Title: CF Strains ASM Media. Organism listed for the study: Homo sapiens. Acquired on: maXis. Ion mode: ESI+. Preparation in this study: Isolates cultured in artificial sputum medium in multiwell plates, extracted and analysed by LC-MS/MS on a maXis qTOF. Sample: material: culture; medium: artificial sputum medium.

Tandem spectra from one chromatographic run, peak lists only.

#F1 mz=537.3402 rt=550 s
105.073 / 13 | 191.108 / 19 | 208.136 / 18 | 212.068 / 13 | 213.075 / 23 | 236.128 / 13 | 237.081 / 15 | 254.140 / 13 |
256.264 / 14 | 262.109 / 17 | 282.276 / 27 | 284.296 / 18 | 397.370 / 14 | 423.198 / 15 | 425.210 / 48 | 426.311 / 14 |
535.332 / 22 | 537.342 / 100

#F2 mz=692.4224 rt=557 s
86.095 / 9 | 109.096 / 9 | 121.101 / 12 | 129.057 / 8 | 184.072 / 13 | 278.145 / 8 | 281.158 / 7 | 312.153 / 7 |
329.141 / 7 | 334.220 / 7 | 352.164 / 8 | 548.469 / 7 | 549.487 / 12 | 551.513 / 13 | 563.374 / 11 | 689.439 / 13 |
689.976 / 7 | 692.419 / 100

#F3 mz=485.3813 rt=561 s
123.118 / 9 | 130.132 / 12 | 159.117 / 14 | 162.062 / 13 | 169.103 / 11 | 179.066 / 10 | 181.083 / 9 | 191.182 / 10 |
197.081 / 9 | 278.156 / 11 | 300.202 / 11 | 351.354 / 10 | 356.294 / 12 | 395.175 / 11 | 402.356 / 10 | 419.338 / 11 |
460.378 / 9 | 485.381 / 100

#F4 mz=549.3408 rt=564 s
121.081 / 14 | 137.060 / 23 | 167.072 / 14 | 179.076 / 16 | 183.067 / 34 | 185.082 / 52 | 186.085 / 15 | 207.066 / 14 |
225.080 / 15 | 250.255 / 14 | 264.269 / 100 | 265.068 / 21 | 282.276 / 17 | 376.185 / 15 | 377.194 / 24 | 411.384 / 33 |
489.320 / 22 | 549.342 / 58

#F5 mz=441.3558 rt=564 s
85.102 / 13 | 96.086 / 14 | 97.108 / 12 | 124.126 / 17 | 152.181 / 17 | 188.956 / 10 | 190.998 / 14 | 216.941 / 10 |
245.090 / 11 | 258.006 / 11 | 273.001 / 10 | 295.198 / 12 | 305.172 / 10 | 384.303 / 11 | 438.368 / 13 | 439.221 / 11 |
439.350 / 12 | 441.355 / 100

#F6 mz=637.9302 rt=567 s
87.045 / 48 | 145.084 / 34 | 147.102 / 44 | 200.123 / 33 | 203.126 / 40 | 211.101 / 37 | 261.176 / 36 | 265.068 / 33 |
319.213 / 61 | 334.169 / 49 | 366.314 / 38 | 417.241 / 45 | 453.372 / 36 | 576.384 / 48 | 619.082 / 42 | 634.426 / 39 |
635.383 / 100 | 636.406 / 53

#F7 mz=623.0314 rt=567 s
161.061 / 26 | 186.084 / 22 | 264.269 / 80 | 265.274 / 43 | 266.140 / 31 | 282.278 / 38 | 289.937 / 22 | 306.133 / 34 |
308.153 / 44 | 346.184 / 28 | 457.979 / 23 | 476.019 / 22 | 477.991 / 32 | 479.950 / 22 | 540.000 / 71 | 558.018 / 34 |
620.380 / 26 | 623.034 / 100

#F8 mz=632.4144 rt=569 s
133.085 / 7 | 182.092 / 11 | 209.082 / 9 | 211.096 / 14 | 216.140 / 8 | 251.087 / 7 | 271.119 / 9 | 280.152 / 9 |
290.146 / 9 | 308.150 / 14 | 319.210 / 8 | 511.445 / 7 | 518.272 / 8 | 520.303 / 11 | 521.292 / 10 | 572.392 / 30 |
630.401 / 11 | 632.413 / 100

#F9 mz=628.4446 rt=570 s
159.086 / 55 | 201.093 / 62 | 219.103 / 51 | 219.173 / 50 | 244.129 / 34 | 257.154 / 37 | 266.141 / 41 | 275.163 / 73 |
293.177 / 48 | 299.064 / 41 | 308.152 / 100 | 355.068 / 51 | 385.160 / 40 | 396.285 / 39 | 456.298 / 76 | 463.306 / 45 |
568.428 / 55 | 572.392 / 53

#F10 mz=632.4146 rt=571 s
211.103 / 12 | 219.157 / 15 | 223.063 / 13 | 264.278 / 15 | 266.145 / 27 | 280.158 / 20 | 292.158 / 15 | 293.173 / 27 |
309.153 / 14 | 356.081 / 12 | 357.074 / 13 | 358.067 / 14 | 460.264 / 15 | 569.420 / 13 | 570.371 / 17 | 572.393 / 26 |
630.409 / 27 | 632.412 / 100

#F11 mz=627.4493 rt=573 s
87.042 / 11 | 218.120 / 10 | 223.067 / 12 | 224.064 / 12 | 235.161 / 10 | 242.105 / 14 | 266.140 / 100 | 279.159 / 12 |
280.157 / 11 | 284.153 / 14 | 293.173 / 13 | 299.066 / 16 | 355.075 / 31 | 356.074 / 17 | 463.307 / 45 | 568.430 / 11 |
624.633 / 11 | 625.443 / 11

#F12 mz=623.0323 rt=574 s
207.138 / 32 | 234.150 / 39 | 262.142 / 29 | 264.269 / 82 | 265.276 / 38 | 266.138 / 26 | 280.155 / 100 | 282.279 / 36 |
287.948 / 28 | 413.982 / 63 | 455.994 / 30 | 472.412 / 27 | 477.990 / 37 | 540.011 / 99 | 558.010 / 82 | 620.420 / 30 |
620.463 / 44 | 623.034 / 100

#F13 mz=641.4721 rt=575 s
175.072 / 7 | 177.094 / 6 | 207.144 / 10 | 208.143 / 6 | 234.149 / 50 | 235.155 / 11 | 252.276 / 7 | 262.145 / 28 |
263.152 / 7 | 264.269 / 11 | 278.138 / 7 | 280.156 / 100 | 281.157 / 21 | 282.159 / 7 | 322.166 / 12 | 477.319 / 12 |
534.310 / 6 | 639.433 / 7

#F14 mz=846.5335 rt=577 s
184.074 / 29 | 262.054 / 9 | 295.085 / 9 | 379.181 / 9 | 406.178 / 12 | 407.195 / 10 | 450.296 / 9 | 477.348 / 9 |
661.612 / 12 | 670.642 / 9 | 674.396 / 10 | 784.494 / 11 | 786.511 / 13 | 787.508 / 12 | 807.982 / 12 | 843.537 / 26 |
844.630 / 9 | 846.531 / 100

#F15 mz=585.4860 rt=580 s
105.050 / 11 | 109.063 / 8 | 132.105 / 21 | 174.106 / 10 | 207.103 / 8 | 242.283 / 14 | 251.061 / 8 | 253.163 / 8 |
278.177 / 9 | 282.287 / 8 | 297.198 / 8 | 300.195 / 8 | 303.230 / 11 | 305.248 / 10 | 446.289 / 9 | 558.082 / 8 |
583.410 / 12 | 585.484 / 100

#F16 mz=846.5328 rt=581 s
118.095 / 8 | 156.105 / 8 | 184.074 / 33 | 191.099 / 8 | 349.127 / 8 | 355.206 / 9 | 400.169 / 10 | 435.247 / 8 |
435.297 / 8 | 478.327 / 11 | 660.523 / 8 | 662.614 / 8 | 784.522 / 9 | 786.499 / 16 | 808.009 / 8 | 843.542 / 9 |
844.522 / 20 | 846.531 / 100

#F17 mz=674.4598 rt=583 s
88.054 / 12 | 132.103 / 11 | 140.049 / 11 | 184.145 / 11 | 297.093 / 16 | 323.170 / 11 | 348.287 / 11 | 363.345 / 12 |
561.323 / 11 | 562.333 / 20 | 618.400 / 14 | 628.468 / 16 | 671.460 / 13 | 671.517 / 11 | 672.446 / 32 | 672.620 / 15 |
672.631 / 18 | 674.464 / 100

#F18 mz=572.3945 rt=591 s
121.064 / 11 | 149.066 / 12 | 149.136 / 11 | 177.096 / 23 | 184.110 / 11 | 202.123 / 27 | 248.130 / 27 | 249.134 / 21 |
266.142 / 12 | 288.119 / 16 | 400.245 / 12 | 401.259 / 15 | 457.307 / 13 | 460.271 / 22 | 462.283 / 11 | 512.367 / 17 |
570.599 / 12 | 572.393 / 100

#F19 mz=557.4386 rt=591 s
101.071 / 9 | 109.063 / 8 | 121.067 / 9 | 143.084 / 9 | 166.054 / 8 | 166.119 / 10 | 167.081 / 9 | 188.114 / 9 |
190.125 / 9 | 191.121 / 9 | 205.173 / 9 | 236.129 / 17 | 259.176 / 11 | 442.422 / 9 | 443.295 / 9 | 447.245 / 14 |
448.274 / 13 | 557.441 / 100

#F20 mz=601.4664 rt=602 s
83.090 / 8 | 99.047 / 7 | 176.110 / 6 | 177.135 / 6 | 248.243 / 6 | 255.156 / 6 | 265.179 / 6 | 269.032 / 6 |
283.276 / 6 | 308.266 / 6 | 322.165 / 8 | 391.331 / 6 | 421.262 / 16 | 494.304 / 7 | 506.400 / 6 | 598.497 / 6 |
599.489 / 9 | 601.465 / 100

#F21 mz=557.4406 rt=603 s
98.108 / 2 | 196.125 / 2 | 221.075 / 2 | 237.109 / 2 | 256.132 / 3 | 264.270 / 3 | 279.254 / 3 | 280.268 / 3 |
282.315 / 2 | 366.238 / 3 | 491.411 / 3 | 515.329 / 3 | 523.473 / 3 | 536.331 / 2 | 536.603 / 2 | 555.133 / 4 |
555.396 / 3 | 557.440 / 100

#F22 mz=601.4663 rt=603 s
119.089 / 12 | 123.116 / 10 | 165.121 / 10 | 234.155 / 14 | 247.205 / 10 | 264.267 / 11 | 265.244 / 10 | 276.165 / 13 |
305.258 / 10 | 307.227 / 10 | 322.162 / 11 | 329.805 / 10 | 421.258 / 16 | 422.256 / 10 | 423.271 / 10 | 474.311 / 11 |
599.452 / 13 | 601.465 / 100

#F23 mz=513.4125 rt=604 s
95.889 / 3 | 109.101 / 3 | 121.099 / 4 | 180.188 / 5 | 228.165 / 4 | 252.957 / 3 | 256.264 / 5 | 262.270 / 3 |
283.269 / 4 | 360.298 / 4 | 371.093 / 4 | 371.239 / 3 | 397.367 / 3 | 401.230 / 4 | 417.468 / 3 | 510.318 / 3 |
511.360 / 3 | 513.414 / 100

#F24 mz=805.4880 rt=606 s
117.091 / 23 | 184.075 / 70 | 267.123 / 19 | 415.176 / 95 | 416.181 / 30 | 471.239 / 100 | 472.236 / 31 | 527.300 / 93 |
528.309 / 37 | 529.307 / 13 | 563.226 / 23 | 564.230 / 17 | 581.237 / 15 | 619.299 / 13 | 620.293 / 21 | 675.351 / 16 |
731.420 / 16 | 732.413 / 14

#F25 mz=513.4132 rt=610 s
81.071 / 7 | 109.103 / 9 | 110.104 / 9 | 132.101 / 7 | 153.104 / 7 | 159.084 / 8 | 163.111 / 8 | 175.117 / 7 |
265.182 / 7 | 269.146 / 8 | 284.272 / 9 | 304.338 / 8 | 312.310 / 7 | 363.254 / 7 | 429.341 / 9 | 441.018 / 7 |
510.331 / 11 | 513.412 / 100

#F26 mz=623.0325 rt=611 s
223.166 / 15 | 264.271 / 55 | 289.944 / 15 | 290.009 / 19 | 352.938 / 19 | 393.966 / 21 | 413.975 / 32 | 455.994 / 18 |
475.993 / 22 | 477.990 / 53 | 540.004 / 80 | 541.003 / 21 | 558.014 / 41 | 619.589 / 21 | 620.363 / 16 | 620.438 / 19 |
621.426 / 15 | 623.032 / 100

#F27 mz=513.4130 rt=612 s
111.120 / 8 | 120.082 / 9 | 121.066 / 9 | 131.084 / 7 | 133.069 / 9 | 133.085 / 12 | 189.131 / 8 | 211.107 / 7 |
229.162 / 8 | 252.989 / 7 | 256.276 / 8 | 283.184 / 7 | 335.214 / 8 | 403.201 / 8 | 465.451 / 8 | 485.219 / 8 |
509.594 / 8 | 513.414 / 100

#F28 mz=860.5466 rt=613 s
283.016 / 13 | 314.171 / 9 | 315.183 / 9 | 351.104 / 9 | 378.191 / 9 | 415.174 / 12 | 450.372 / 9 | 476.299 / 9 |
691.430 / 10 | 692.439 / 14 | 782.530 / 9 | 800.525 / 10 | 801.522 / 9 | 802.537 / 11 | 856.577 / 11 | 857.570 / 21 |
858.530 / 43 | 860.546 / 100

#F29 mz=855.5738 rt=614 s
131.079 / 14 | 142.122 / 15 | 198.142 / 13 | 283.038 / 14 | 305.982 / 19 | 312.159 / 16 | 330.172 / 16 | 358.178 / 20 |
360.181 / 19 | 378.192 / 44 | 393.855 / 13 | 415.219 / 36 | 416.224 / 16 | 691.432 / 15 | 851.543 / 23 | 852.554 / 30 |
853.573 / 25 | 855.565 / 100

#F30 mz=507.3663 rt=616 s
119.047 / 10 | 175.146 / 14 | 176.115 / 10 | 180.148 / 10 | 200.185 / 13 | 226.217 / 12 | 254.245 / 21 | 282.292 / 11 |
370.362 / 10 | 381.322 / 11 | 393.225 / 25 | 393.292 / 12 | 395.244 / 33 | 396.207 / 17 | 466.486 / 12 | 504.293 / 11 |
505.355 / 30 | 507.368 / 100

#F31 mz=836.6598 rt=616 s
104.107 / 10 | 107.118 / 10 | 131.070 / 9 | 185.077 / 9 | 283.087 / 10 | 297.107 / 10 | 356.057 / 10 | 407.307 / 10 |
542.444 / 10 | 575.529 / 10 | 577.523 / 13 | 592.440 / 10 | 603.513 / 10 | 653.604 / 11 | 688.567 / 9 | 697.610 / 11 |
833.595 / 13 | 836.654 / 100

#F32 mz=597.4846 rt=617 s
150.093 / 15 | 179.070 / 27 | 192.140 / 15 | 218.121 / 14 | 220.098 / 28 | 225.078 / 17 | 236.126 / 22 | 262.107 / 43 |
263.109 / 14 | 264.123 / 100 | 265.127 / 14 | 282.134 / 19 | 310.316 / 12 | 312.316 / 12 | 376.172 / 17 | 488.301 / 29 |
595.397 / 11 | 595.449 / 11

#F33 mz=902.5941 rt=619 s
87.045 / 15 | 117.092 / 19 | 221.089 / 18 | 242.282 / 14 | 249.168 / 13 | 291.218 / 13 | 344.155 / 13 | 407.182 / 13 |
560.296 / 14 | 591.400 / 14 | 627.548 / 15 | 674.493 / 14 | 730.434 / 13 | 836.697 / 14 | 842.585 / 17 | 900.579 / 21 |
900.670 / 28 | 902.603 / 100

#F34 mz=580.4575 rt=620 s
107.050 / 20 | 150.091 / 44 | 163.114 / 26 | 190.124 / 62 | 192.139 / 32 | 207.068 / 20 | 218.120 / 22 | 219.118 / 16 |
220.104 / 21 | 236.129 / 23 | 237.129 / 14 | 262.110 / 40 | 264.125 / 100 | 265.129 / 33 | 497.276 / 21 | 498.293 / 16 |
539.323 / 25 | 578.482 / 17

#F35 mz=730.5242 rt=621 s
81.072 / 9 | 88.048 / 9 | 109.020 / 11 | 145.999 / 10 | 184.074 / 100 | 185.091 / 9 | 228.090 / 9 | 279.221 / 9 |
281.098 / 9 | 290.144 / 13 | 512.362 / 9 | 589.521 / 17 | 591.535 / 14 | 618.391 / 19 | 685.442 / 10 | 728.018 / 10 |
728.504 / 9 | 730.526 / 64

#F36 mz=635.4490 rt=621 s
262.254 / 6 | 264.270 / 18 | 264.321 / 5 | 291.198 / 5 | 363.173 / 12 | 409.187 / 7 | 423.295 / 6 | 475.294 / 5 |
503.304 / 7 | 521.312 / 11 | 522.309 / 8 | 523.326 / 18 | 524.328 / 9 | 593.364 / 6 | 632.451 / 8 | 633.431 / 60 |
633.518 / 9 | 635.448 / 100

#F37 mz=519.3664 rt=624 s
115.075 / 15 | 192.117 / 13 | 236.170 / 12 | 251.050 / 34 | 254.184 / 12 | 291.239 / 13 | 295.114 / 12 | 307.114 / 26 |
308.116 / 28 | 309.112 / 20 | 363.169 / 28 | 364.181 / 20 | 376.967 / 12 | 407.242 / 27 | 408.245 / 18 | 419.235 / 25 |
517.334 / 21 | 519.366 / 100

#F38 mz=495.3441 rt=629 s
103.059 / 20 | 105.070 / 32 | 111.044 / 18 | 121.099 / 19 | 130.968 / 21 | 139.150 / 21 | 167.109 / 15 | 169.060 / 16 |
181.052 / 20 | 260.236 / 18 | 292.307 / 20 | 300.863 / 16 | 346.316 / 17 | 351.190 / 15 | 382.357 / 20 | 383.220 / 26 |
426.799 / 17 | 495.348 / 100

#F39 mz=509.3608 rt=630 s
221.080 / 11 | 255.253 / 17 | 284.319 / 18 | 294.252 / 11 | 316.806 / 13 | 331.236 / 16 | 336.805 / 12 | 397.235 / 29 |
398.235 / 19 | 433.321 / 14 | 469.324 / 14 | 474.458 / 13 | 490.068 / 14 | 506.376 / 13 | 507.269 / 13 | 507.322 / 12 |
507.460 / 12 | 509.363 / 100

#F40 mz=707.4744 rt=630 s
184.075 / 93 | 185.077 / 18 | 330.173 / 9 | 368.215 / 9 | 513.358 / 10 | 563.500 / 14 | 564.510 / 10 | 565.504 / 9 |
624.483 / 11 | 646.470 / 27 | 647.463 / 35 | 648.475 / 10 | 687.555 / 9 | 704.463 / 13 | 704.501 / 10 | 704.962 / 22 |
705.448 / 26 | 707.476 / 100

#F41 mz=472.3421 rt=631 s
103.055 / 15 | 120.083 / 28 | 129.072 / 26 | 157.104 / 20 | 158.100 / 24 | 159.102 / 17 | 166.089 / 15 | 184.077 / 36 |
202.085 / 14 | 213.146 / 16 | 248.112 / 17 | 332.223 / 100 | 333.227 / 32 | 334.222 / 17 | 342.206 / 32 | 360.218 / 57 |
361.220 / 25 | 470.316 / 15

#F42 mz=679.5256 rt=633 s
278.298 / 14 | 279.135 / 17 | 311.201 / 14 | 391.259 / 100 | 392.267 / 22 | 409.271 / 18 | 465.336 / 32 | 483.337 / 29 |
509.294 / 14 | 521.395 / 26 | 568.393 / 22 | 596.470 / 20 | 621.407 / 31 | 622.401 / 16 | 676.483 / 15 | 676.598 / 14 |
677.410 / 23 | 679.523 / 31

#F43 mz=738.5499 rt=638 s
120.966 / 6 | 149.044 / 7 | 184.075 / 31 | 195.010 / 7 | 253.074 / 15 | 300.061 / 13 | 423.202 / 10 | 451.378 / 7 |
506.352 / 6 | 549.467 / 6 | 575.510 / 7 | 591.489 / 7 | 597.490 / 9 | 601.535 / 10 | 735.452 / 13 | 735.491 / 8 |
736.454 / 12 | 738.552 / 100

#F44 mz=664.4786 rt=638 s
260.126 / 18 | 262.142 / 23 | 264.271 / 40 | 265.275 / 15 | 274.142 / 17 | 278.139 / 14 | 282.277 / 19 | 337.218 / 23 |
381.222 / 13 | 440.228 / 13 | 441.230 / 17 | 492.333 / 20 | 494.328 / 13 | 552.355 / 22 | 661.465 / 27 | 662.492 / 30 |
662.619 / 13 | 664.478 / 100

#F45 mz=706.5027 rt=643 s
125.003 / 11 | 173.126 / 11 | 184.076 / 100 | 185.078 / 13 | 211.062 / 17 | 254.246 / 10 | 438.293 / 16 | 439.295 / 10 |
489.479 / 10 | 564.497 / 10 | 595.406 / 17 | 605.546 / 14 | 606.561 / 15 | 646.467 / 15 | 704.404 / 12 | 704.575 / 15 |
706.506 / 24 | 706.513 / 37

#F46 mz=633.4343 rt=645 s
95.094 / 9 | 167.073 / 9 | 252.270 / 11 | 264.272 / 50 | 269.309 / 8 | 282.280 / 14 | 336.341 / 8 | 364.802 / 9 |
367.329 / 12 | 367.367 / 17 | 368.369 / 12 | 409.191 / 14 | 521.310 / 28 | 522.327 / 8 | 523.338 / 8 | 630.601 / 11 |
631.405 / 9 | 633.434 / 100

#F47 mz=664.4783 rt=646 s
257.160 / 11 | 260.129 / 19 | 264.271 / 39 | 265.271 / 12 | 278.139 / 33 | 316.198 / 12 | 318.254 / 13 | 344.182 / 16 |
380.204 / 15 | 392.280 / 11 | 436.270 / 11 | 492.334 / 17 | 550.372 / 44 | 552.356 / 43 | 553.348 / 12 | 608.409 / 11 |
662.496 / 97 | 664.478 / 100

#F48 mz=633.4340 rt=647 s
168.074 / 8 | 224.147 / 8 | 250.255 / 13 | 251.133 / 8 | 252.281 / 7 | 264.271 / 45 | 282.278 / 9 | 305.258 / 7 |
355.363 / 7 | 409.188 / 9 | 521.305 / 54 | 522.314 / 12 | 523.316 / 7 | 524.341 / 8 | 618.634 / 15 | 631.404 / 10 |
631.504 / 9 | 633.432 / 100

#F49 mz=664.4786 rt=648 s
87.044 / 15 | 204.139 / 13 | 234.150 / 19 | 264.272 / 37 | 278.137 / 21 | 282.285 / 15 | 327.128 / 15 | 438.247 / 21 |
457.279 / 13 | 494.527 / 13 | 550.369 / 24 | 551.367 / 15 | 552.357 / 19 | 553.358 / 30 | 661.481 / 15 | 662.493 / 100 |
662.611 / 16 | 664.480 / 68

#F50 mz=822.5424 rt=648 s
95.091 / 17 | 157.132 / 19 | 184.074 / 40 | 245.205 / 17 | 265.108 / 34 | 266.112 / 17 | 283.123 / 34 | 289.217 / 20 |
309.132 / 27 | 396.266 / 26 | 618.563 / 17 | 705.581 / 16 | 760.503 / 16 | 761.524 / 27 | 819.520 / 75 | 819.601 / 36 |
820.535 / 48 | 822.550 / 100

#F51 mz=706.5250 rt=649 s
109.101 / 10 | 124.998 / 9 | 184.075 / 61 | 203.107 / 9 | 288.126 / 12 | 306.130 / 19 | 352.142 / 9 | 370.155 / 14 |
418.265 / 11 | 464.262 / 10 | 482.274 / 19 | 483.278 / 16 | 594.400 / 50 | 595.408 / 25 | 596.405 / 12 | 702.508 / 16 |
703.516 / 17 | 706.528 / 100

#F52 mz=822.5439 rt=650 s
115.075 / 15 | 265.117 / 18 | 281.107 / 36 | 283.117 / 47 | 323.121 / 31 | 343.139 / 21 | 379.186 / 15 | 391.217 / 16 |
398.251 / 20 | 460.255 / 16 | 570.421 / 15 | 760.516 / 16 | 761.512 / 21 | 809.789 / 18 | 818.571 / 22 | 819.533 / 45 |
820.550 / 58 | 822.545 / 100

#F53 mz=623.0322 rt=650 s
119.091 / 30 | 123.116 / 25 | 236.234 / 47 | 264.271 / 97 | 340.137 / 25 | 393.970 / 25 | 395.195 / 28 | 411.180 / 30 |
456.003 / 28 | 475.997 / 33 | 477.993 / 38 | 540.007 / 94 | 540.061 / 28 | 558.018 / 32 | 619.337 / 28 | 619.461 / 29 |
620.391 / 33 | 623.037 / 100

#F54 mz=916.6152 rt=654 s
115.073 / 15 | 131.031 / 11 | 145.095 / 13 | 157.122 / 13 | 198.882 / 12 | 210.104 / 17 | 267.108 / 13 | 314.182 / 13 |
343.183 / 13 | 352.174 / 11 | 376.198 / 14 | 379.193 / 14 | 415.220 / 15 | 554.412 / 11 | 659.359 / 12 | 857.589 / 16 |
914.592 / 38 | 916.611 / 100

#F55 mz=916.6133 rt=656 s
131.035 / 13 | 139.070 / 13 | 207.954 / 12 | 264.280 / 12 | 293.700 / 13 | 306.155 / 11 | 311.125 / 13 | 378.188 / 12 |
495.292 / 11 | 578.406 / 11 | 589.251 / 11 | 744.719 / 12 | 855.606 / 16 | 856.606 / 18 | 913.507 / 11 | 913.591 / 23 |
914.602 / 35 | 916.607 / 100

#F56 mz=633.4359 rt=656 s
197.081 / 7 | 223.059 / 9 | 241.074 / 25 | 250.254 / 7 | 264.271 / 24 | 264.315 / 7 | 266.300 / 7 | 409.183 / 17 |
411.200 / 7 | 475.311 / 8 | 521.313 / 37 | 522.309 / 14 | 574.466 / 7 | 577.335 / 8 | 631.400 / 11 | 631.493 / 7 |
631.899 / 7 | 633.436 / 100

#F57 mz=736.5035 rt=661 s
87.044 / 20 | 142.126 / 13 | 145.994 / 13 | 164.002 / 14 | 184.076 / 76 | 193.087 / 15 | 221.084 / 23 | 239.092 / 100 |
240.097 / 22 | 269.161 / 13 | 279.097 / 16 | 308.149 / 17 | 623.376 / 26 | 675.467 / 22 | 732.529 / 16 | 733.483 / 48 |
734.493 / 22 | 736.499 / 75

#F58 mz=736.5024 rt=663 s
95.009 / 13 | 120.967 / 13 | 131.070 / 13 | 164.011 / 17 | 184.074 / 100 | 193.088 / 20 | 221.076 / 14 | 237.078 / 14 |
239.094 / 85 | 257.103 / 48 | 308.151 / 23 | 309.164 / 12 | 563.348 / 12 | 623.372 / 14 | 675.477 / 13 | 733.482 / 61 |
734.491 / 36 | 736.503 / 92

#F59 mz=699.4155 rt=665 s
95.089 / 6 | 117.091 / 6 | 126.138 / 7 | 175.136 / 6 | 183.782 / 6 | 184.076 / 21 | 204.151 / 6 | 264.273 / 7 |
445.275 / 6 | 472.296 / 5 | 524.876 / 6 | 536.410 / 5 | 594.499 / 6 | 605.565 / 11 | 644.525 / 6 | 695.645 / 6 |
697.569 / 7 | 699.417 / 100

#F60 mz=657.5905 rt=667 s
87.046 / 11 | 121.062 / 13 | 197.081 / 11 | 208.133 / 11 | 261.222 / 11 | 295.185 / 16 | 300.291 / 11 | 357.153 / 11 |
417.252 / 11 | 464.315 / 11 | 477.321 / 25 | 537.307 / 12 | 588.531 / 12 | 589.536 / 14 | 616.563 / 11 | 655.573 / 27 |
655.604 / 18 | 657.588 / 100

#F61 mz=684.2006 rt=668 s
147.068 / 21 | 149.046 / 17 | 167.057 / 15 | 221.087 / 30 | 225.042 / 25 | 239.097 / 42 | 281.049 / 32 | 285.011 / 16 |
299.064 / 16 | 341.018 / 18 | 355.069 / 35 | 356.067 / 47 | 359.030 / 100 | 360.028 / 42 | 361.027 / 18 | 429.088 / 40 |
430.090 / 17 | 431.085 / 32

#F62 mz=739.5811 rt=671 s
85.069 / 6 | 164.010 / 12 | 184.073 / 7 | 251.101 / 9 | 252.104 / 6 | 269.102 / 10 | 288.124 / 8 | 290.135 / 16 |
306.135 / 17 | 308.152 / 100 | 309.154 / 11 | 572.390 / 10 | 575.498 / 6 | 597.488 / 7 | 601.520 / 10 | 682.509 / 11 |
735.490 / 9 | 736.451 / 10

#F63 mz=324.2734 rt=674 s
68.009 / 8 | 99.013 / 24 | 112.024 / 15 | 114.018 / 12 | 128.050 / 14 | 140.049 / 11 | 160.034 / 9 | 172.042 / 13 |
184.048 / 12 | 198.129 / 10 | 199.148 / 10 | 200.078 / 8 | 207.109 / 10 | 223.933 / 11 | 224.150 / 9 | 262.106 / 11 |
324.274 / 100

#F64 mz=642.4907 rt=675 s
119.138 / 11 | 137.136 / 11 | 151.038 / 11 | 159.030 / 11 | 165.052 / 11 | 177.057 / 12 | 193.050 / 12 | 211.063 / 100 |
212.072 / 11 | 213.079 / 32 | 214.087 / 15 | 231.096 / 14 | 252.271 / 30 | 264.273 / 55 | 282.272 / 11 | 610.580 / 11 |
640.397 / 11 | 640.915 / 11

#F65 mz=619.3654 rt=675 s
156.150 / 13 | 204.102 / 12 | 260.079 / 14 | 262.254 / 22 | 265.266 / 15 | 280.189 / 13 | 321.326 / 12 | 415.976 / 14 |
421.404 / 13 | 438.118 / 13 | 457.990 / 12 | 477.985 / 15 | 525.185 / 15 | 540.009 / 23 | 558.010 / 19 | 616.581 / 17 |
617.414 / 16 | 619.364 / 100

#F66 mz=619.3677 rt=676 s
107.047 / 25 | 119.960 / 24 | 121.099 / 27 | 145.098 / 25 | 262.254 / 26 | 264.270 / 71 | 280.262 / 35 | 314.288 / 27 |
327.236 / 25 | 413.347 / 25 | 423.368 / 29 | 476.005 / 30 | 477.988 / 31 | 540.001 / 74 | 558.017 / 34 | 616.561 / 33 |
617.565 / 30 | 619.365 / 100

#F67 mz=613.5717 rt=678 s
95.085 / 13 | 95.099 / 15 | 109.099 / 16 | 124.124 / 12 | 200.253 / 15 | 219.774 / 12 | 334.316 / 43 | 334.406 / 13 |
335.314 / 13 | 336.316 / 19 | 351.339 / 100 | 352.340 / 35 | 512.022 / 12 | 575.311 / 14 | 588.399 / 11 | 611.385 / 12 |
611.555 / 12 | 613.564 / 34

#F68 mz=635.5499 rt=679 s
83.086 / 7 | 142.130 / 8 | 162.057 / 7 | 235.120 / 7 | 250.250 / 9 | 264.269 / 22 | 265.272 / 8 | 268.305 / 8 |
275.715 / 8 | 305.252 / 7 | 305.287 / 7 | 353.351 / 14 | 378.366 / 7 | 617.593 / 8 | 632.402 / 9 | 632.610 / 8 |
633.946 / 8 | 635.549 / 100

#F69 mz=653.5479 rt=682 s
190.127 / 19 | 192.143 / 16 | 207.067 / 19 | 220.096 / 20 | 225.077 / 36 | 262.107 / 42 | 264.125 / 100 | 265.126 / 22 |
265.274 / 16 | 280.120 / 35 | 282.135 / 19 | 283.136 / 13 | 320.117 / 15 | 432.235 / 26 | 544.363 / 66 | 545.364 / 18 |
546.382 / 31 | 650.473 / 14

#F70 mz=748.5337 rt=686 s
184.076 / 40 | 235.096 / 11 | 251.094 / 23 | 406.305 / 12 | 423.263 / 11 | 464.260 / 10 | 508.411 / 11 | 605.545 / 17 |
607.561 / 15 | 666.532 / 14 | 667.544 / 13 | 688.513 / 52 | 689.525 / 19 | 702.415 / 15 | 744.538 / 47 | 745.541 / 24 |
746.550 / 19 | 748.533 / 100

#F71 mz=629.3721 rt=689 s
86.056 / 7 | 103.041 / 8 | 126.098 / 8 | 184.075 / 8 | 184.901 / 6 | 265.285 / 8 | 277.145 / 7 | 283.268 / 6 |
329.895 / 7 | 366.352 / 6 | 460.993 / 8 | 468.402 / 7 | 516.348 / 6 | 570.549 / 6 | 613.634 / 6 | 621.409 / 7 |
627.350 / 7 | 629.371 / 100

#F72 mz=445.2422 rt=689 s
143.038 / 13 | 165.092 / 13 | 258.118 / 13 | 278.086 / 11 | 292.346 / 11 | 295.245 / 10 | 301.142 / 13 | 315.067 / 12 |
323.153 / 18 | 341.186 / 10 | 341.211 / 14 | 387.186 / 14 | 399.239 / 18 | 400.245 / 12 | 400.277 / 10 | 442.342 / 12 |
443.347 / 11 | 445.241 / 100

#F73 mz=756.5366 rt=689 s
86.097 / 9 | 93.078 / 10 | 146.978 / 8 | 184.075 / 100 | 185.082 / 15 | 224.168 / 8 | 269.097 / 9 | 279.187 / 9 |
292.155 / 8 | 320.150 / 11 | 341.322 / 8 | 355.315 / 8 | 661.617 / 11 | 693.080 / 8 | 696.481 / 8 | 697.481 / 9 |
715.984 / 9 | 756.538 / 52

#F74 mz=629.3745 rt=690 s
87.048 / 10 | 109.105 / 8 | 117.093 / 6 | 149.136 / 6 | 164.116 / 6 | 223.134 / 7 | 304.301 / 6 | 310.963 / 7 |
324.140 / 7 | 366.356 / 11 | 441.213 / 9 | 495.276 / 7 | 553.346 / 6 | 591.459 / 7 | 627.356 / 6 | 627.567 / 6 |
627.606 / 8 | 629.375 / 100
